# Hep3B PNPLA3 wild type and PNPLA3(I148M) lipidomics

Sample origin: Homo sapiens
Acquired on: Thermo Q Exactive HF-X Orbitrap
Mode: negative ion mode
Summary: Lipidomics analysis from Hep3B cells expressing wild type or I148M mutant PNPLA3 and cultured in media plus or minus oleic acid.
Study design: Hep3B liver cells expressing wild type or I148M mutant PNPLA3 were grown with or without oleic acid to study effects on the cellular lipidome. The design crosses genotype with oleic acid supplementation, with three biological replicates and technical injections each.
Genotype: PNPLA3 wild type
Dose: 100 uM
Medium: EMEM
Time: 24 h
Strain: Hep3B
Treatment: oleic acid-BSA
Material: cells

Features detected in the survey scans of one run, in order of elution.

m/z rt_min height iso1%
969.4633 9.42 6.0e4 -
788.5246 9.42 5.6e4 74
839.5053 9.43 2.5e5 45
1086.6787 9.43 6.9e4 60
810.5033 9.43 6.7e4 -
901.4765 9.43 5.5e4 -
885.4925 9.43 5.4e4 -
1305.0883 9.43 4.4e4 -
813.5406 9.45 1.1e5 -
742.5486 9.47 2.5e5 54
754.5031 9.47 1.1e5 64
918.5464 9.47 7.1e4 43
917.5362 9.47 5.0e4 -
786.5315 9.47 4.2e4 -
696.5420 9.47 4.2e4 -
836.5453 9.48 1.7e5 66
946.4590 9.48 5.4e4 -
369.3371 9.48 4.6e4 -
657.4485 9.48 4.6e4 -
924.5775 9.48 4.6e4 -
816.5012 9.50 3.3e5 45
688.4921 9.50 2.9e5 44
660.4611 9.50 2.5e5 -
884.4883 9.50 1.2e5 -
878.4714 9.50 4.6e4 -
348.9540 9.50 3.9e4 -
771.5655 9.51 1.0e5 41
952.4756 9.51 7.6e4 64
756.4822 9.51 6.9e4 -
871.5487 9.51 5.4e4 58
748.1378 9.51 3.8e4 -
866.5174 9.52 6.0e4 -
680.4661 9.54 1.8e5 35
975.5216 9.54 1.0e5 51
1020.4629 9.54 4.4e4 -
608.4511 9.56 7.7e4 -
401.0824 9.56 4.5e4 -
964.4547 9.56 4.4e4 -
828.4791 9.57 2.0e5 57
896.4672 9.57 8.1e4 58
540.4635 9.57 4.1e4 -
706.4663 9.59 3.2e5 39
874.4824 9.59 5.5e4 -
804.5307 9.60 3.5e5 56
733.5046 9.60 1.3e5 43
869.5191 9.60 9.1e4 59
958.4373 9.60 5.1e4 -
892.6007 9.60 4.2e4 -
721.5504 9.62 2.6e5 41
564.4032 9.62 2.0e5 31
661.4645 9.63 1.1e5 -
744.5202 9.63 3.9e4 -
446.9057 9.63 3.7e4 -
652.4557 9.65 5.3e4 -
874.5604 9.66 2.5e5 48
729.6134 9.66 3.9e4 -
910.5040 9.69 1.3e5 -
1020.2219 9.69 4.1e4 -
951.2354 9.71 1.2e5 72
922.4829 9.71 9.7e4 -
203.0596 9.71 5.7e4 -
916.4665 9.71 5.1e4 -
486.9966 9.71 4.7e4 -
854.4957 9.72 2.1e5 53
793.5030 9.74 1.6e5 76
821.5765 9.74 5.1e4 -
960.5185 9.74 4.2e4 -
1084.6637 9.75 2.9e5 55
780.5177 9.75 1.4e5 55
993.4925 9.75 1.2e5 80
754.4650 9.75 5.5e4 -
326.1873 9.75 5.0e4 -
383.3530 9.75 4.5e4 -
499.4354 9.75 3.9e4 -
987.4755 9.77 7.6e4 -
771.5769 9.77 6.1e4 -
778.5437 9.77 5.5e4 -
770.5372 9.77 5.4e4 -
229.1441 9.77 4.4e4 -
269.2122 9.77 4.0e4 -
573.4161 9.78 1.9e5 25
715.5123 9.78 1.3e5 -
1339.7339 9.78 1.3e5 58
841.6278 9.78 8.9e4 -
207.0882 9.78 8.6e4 -
805.4844 9.78 7.9e4 -
765.5762 9.78 7.4e4 -
904.4868 9.78 6.9e4 -
842.5164 9.80 3.6e5 45
1225.7433 9.80 9.3e4 93
271.2278 9.81 5.6e4 -
398.3718 9.81 4.8e4 -
215.1285 9.81 4.6e4 -
211.0970 9.81 4.2e4 -
714.5075 9.83 2.6e5 -
900.5758 9.83 1.1e5 54
889.5193 9.84 7.7e4 -
865.5196 9.84 5.6e4 -
967.4957 9.86 7.8e4 -
302.8306 9.86 7.5e4 -
295.2279 9.86 6.0e4 -
212.8815 9.86 5.7e4 -
210.8835 9.86 5.5e4 -
297.2433 9.86 5.1e4 -
1013.4923 9.87 2.5e5 77
875.9285 9.87 1.9e5 -
1087.4957 9.87 1.8e5 -
891.2387 9.87 1.8e5 -
764.5237 9.87 1.7e5 43
1613.0612 9.87 1.5e5 103
901.5066 9.87 1.3e5 -
1572.0825 9.87 8.1e4 90
840.6211 9.87 7.1e4 -
277.1442 9.87 4.9e4 -
299.9188 9.89 3.5e5 -
859.5869 9.89 2.9e5 55
763.6032 9.89 2.1e5 38
884.0162 9.89 2.0e5 -
1790.0544 9.89 1.4e5 138
743.5943 9.89 1.3e5 -
220.8833 9.89 1.1e5 -
1081.4784 9.89 1.1e5 76
935.5487 9.89 8.7e4 -
846.5290 9.89 8.2e4 -
220.8895 9.89 8.1e4 -
221.1346 9.89 7.3e4 -
787.4747 9.89 7.1e4 -
482.3357 9.89 6.6e4 -
743.6339 9.89 6.5e4 -
221.1399 9.89 5.7e4 -
830.5955 9.89 5.5e4 -
329.2334 9.89 5.1e4 -
1149.4645 9.90 6.4e4 -
922.6110 9.92 1.0e5 79
221.8783 9.93 4.8e4 -
754.4637 9.95 1.5e5 50
850.4840 9.95 8.5e4 -
911.5076 9.95 6.0e4 -
756.5182 9.95 4.4e4 -
804.4787 9.96 2.6e5 52
872.4682 9.96 8.8e4 62
837.5474 9.96 8.3e4 40
822.4516 9.96 6.7e4 -
718.4822 9.98 2.0e5 -
940.4552 9.98 5.2e4 -
384.9353 9.98 5.0e4 -
771.5732 9.98 4.4e4 -
763.5614 9.99 1.8e5 43
249.9635 9.99 1.7e5 -
1297.7628 9.99 8.1e4 -
664.4768 9.99 8.0e4 -
800.4722 9.99 7.5e4 -
740.5246 9.99 7.1e4 -
228.9054 9.99 6.9e4 -
316.9476 9.99 4.3e4 -
283.1915 9.99 4.1e4 -
868.5321 10.01 1.1e5 61
848.4681 10.02 5.1e4 -
1298.7638 10.04 5.1e4 -
862.5583 10.05 1.5e5 -
529.3895 10.05 6.7e4 -
1109.6947 10.05 5.8e4 80
809.6065 10.05 5.0e4 -
764.6045 10.05 4.6e4 -
527.3381 10.05 4.3e4 -
876.5007 10.07 1.4e5 46
730.5476 10.07 1.3e5 52
892.4663 10.07 1.1e5 71
966.4707 10.07 9.2e4 -
927.5224 10.07 6.8e4 -
842.4511 10.07 6.4e4 -
1034.4573 10.07 5.5e4 -
732.5209 10.07 5.3e4 -
901.5786 10.07 5.1e4 -
1028.4427 10.07 4.9e4 -
202.1333 10.07 4.9e4 -
311.2227 10.07 4.6e4 -
264.9341 10.07 4.4e4 -
719.5279 10.07 4.2e4 -
295.2278 10.07 4.0e4 -
312.1719 10.07 3.9e4 -
898.4823 10.08 2.1e5 43
749.4919 10.08 1.7e5 -
780.4803 10.08 1.3e5 -
960.4579 10.08 8.7e4 70
1588.0558 10.08 7.0e4 119
826.4825 10.08 4.8e4 -
202.1285 10.08 4.3e4 -
462.3224 10.08 4.0e4 -
815.2566 10.08 3.8e4 -
759.5618 10.10 2.4e5 50
785.5373 10.10 2.1e5 55
214.1345 10.10 1.8e5 -
863.5626 10.10 9.1e4 -
383.3530 10.10 6.2e4 -
748.6187 10.10 5.2e4 -
810.4755 10.10 5.1e4 -
960.5192 10.13 1.7e5 -
1022.4895 10.13 6.3e4 -
206.1360 10.13 5.2e4 -
